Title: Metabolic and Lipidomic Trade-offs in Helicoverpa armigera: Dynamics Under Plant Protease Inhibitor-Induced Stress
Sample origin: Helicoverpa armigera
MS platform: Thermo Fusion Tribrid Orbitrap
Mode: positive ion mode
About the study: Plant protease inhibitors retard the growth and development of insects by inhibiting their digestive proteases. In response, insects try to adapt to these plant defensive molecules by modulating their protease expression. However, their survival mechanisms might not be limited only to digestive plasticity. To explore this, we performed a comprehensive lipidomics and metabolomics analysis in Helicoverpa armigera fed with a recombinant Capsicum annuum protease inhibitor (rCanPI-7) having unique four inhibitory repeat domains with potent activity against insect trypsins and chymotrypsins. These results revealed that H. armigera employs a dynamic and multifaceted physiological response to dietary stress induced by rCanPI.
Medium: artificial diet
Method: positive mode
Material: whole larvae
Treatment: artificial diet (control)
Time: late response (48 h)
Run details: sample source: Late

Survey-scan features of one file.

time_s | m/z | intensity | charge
65 | 295.1154 | 8.9e5 | 1
65 | 281.1362 | 8.9e5 | 1
65 | 309.2402 | 7.3e5 | -
65 | 846.4373 | 5.9e5 | 1
65 | 274.2940 | 4.1e5 | -
65 | 649.5220 | 4.0e5 | -
65 | 274.2884 | 3.8e5 | -
65 | 415.2250 | 3.0e5 | -
65 | 570.3139 | 3.0e5 | 1
65 | 415.2217 | 2.4e5 | -
65 | 781.4451 | 1.8e5 | -
65 | 570.2774 | 9.0e4 | -
65 | 866.5503 | 8.0e4 | -
65 | 532.2871 | 7.7e4 | -
66 | 397.1983 | 9.2e5 | 1
66 | 296.2537 | 7.0e5 | -
66 | 340.2798 | 6.5e5 | -
66 | 435.2115 | 4.5e5 | 1
66 | 446.2508 | 3.4e5 | 1
66 | 851.3925 | 2.9e5 | 1
66 | 356.2536 | 2.2e5 | -
66 | 341.1936 | 2.1e5 | -
66 | 371.2766 | 1.8e5 | -
66 | 546.3027 | 1.6e5 | -
66 | 397.2546 | 1.4e5 | -
66 | 453.1831 | 1.4e5 | -
66 | 198.2203 | 1.1e5 | -
66 | 474.2567 | 8.4e4 | -
66 | 376.2433 | 8.1e4 | -
66 | 488.2969 | 7.9e4 | -
68 | 275.6244 | 6.7e5 | -
68 | 272.9302 | 6.6e5 | -
68 | 275.2659 | 5.7e5 | -
68 | 442.3498 | 2.2e5 | -
68 | 277.2789 | 1.8e5 | -
68 | 414.2824 | 1.7e5 | -
68 | 314.2669 | 1.4e5 | -
68 | 531.2747 | 1.4e5 | -
68 | 497.3078 | 8.1e4 | -
70 | 258.2771 | 4.3e5 | -
70 | 274.2960 | 2.3e5 | -
70 | 660.4430 | 2.3e5 | -
70 | 411.2690 | 2.1e5 | -
70 | 275.1619 | 1.2e5 | -
70 | 274.3290 | 9.4e4 | -
72 | 334.2928 | 3.6e5 | -
72 | 385.2324 | 2.9e5 | -
72 | 423.2114 | 2.5e5 | -
72 | 427.2431 | 2.1e5 | -
72 | 482.3081 | 1.7e5 | -
72 | 230.2463 | 1.6e5 | -
72 | 660.4563 | 9.2e4 | -
74 | 450.3186 | 3.1e5 | 1
74 | 425.1462 | 3.0e5 | -
74 | 369.2588 | 2.8e5 | 1
74 | 343.2931 | 2.6e5 | -
74 | 426.3185 | 1.8e5 | -
74 | 475.2903 | 1.7e5 | -
74 | 494.2845 | 1.4e5 | -
74 | 616.4297 | 1.4e5 | -
74 | 329.2664 | 9.3e4 | -
74 | 329.2413 | 8.9e4 | -
74 | 574.2870 | 7.8e4 | -
74 | 414.2974 | 7.6e4 | -
74 | 303.1933 | 6.9e4 | -
74 | 513.3003 | 6.5e4 | -
74 | 508.3449 | 4.2e4 | -
74 | 258.2410 | 3.7e4 | -
75 | 440.2743 | 3.6e5 | 1
75 | 409.1722 | 1.8e5 | -
75 | 407.2376 | 1.8e5 | -
75 | 686.4586 | 1.7e5 | -
75 | 765.3929 | 1.1e5 | 1
75 | 263.2351 | 9.9e4 | -
75 | 359.2557 | 9.8e4 | -
75 | 507.2245 | 9.8e4 | -
75 | 302.2666 | 8.6e4 | -
75 | 347.1828 | 7.8e4 | -
75 | 839.3482 | 7.3e4 | -
75 | 315.1570 | 6.9e4 | -
75 | 390.3187 | 6.8e4 | -
75 | 404.2170 | 6.5e4 | -
75 | 259.2805 | 6.3e4 | -
75 | 344.2409 | 6.2e4 | -
75 | 365.1699 | 5.7e4 | -
75 | 299.3036 | 5.4e4 | -
75 | 443.3532 | 5.1e4 | -
75 | 639.2487 | 4.9e4 | -
75 | 823.3745 | 4.3e4 | -
77 | 425.2981 | 8.6e5 | 1
77 | 595.2841 | 6.1e5 | 1
77 | 335.2557 | 4.3e5 | 1
77 | 749.4191 | 4.0e5 | 1
77 | 332.3135 | 2.2e5 | -
77 | 447.2801 | 2.2e5 | 1
77 | 619.2840 | 1.6e5 | 1
77 | 300.2874 | 1.5e5 | -
77 | 617.2659 | 1.5e5 | 1
77 | 612.3104 | 1.4e5 | 1
77 | 601.2736 | 1.3e5 | -
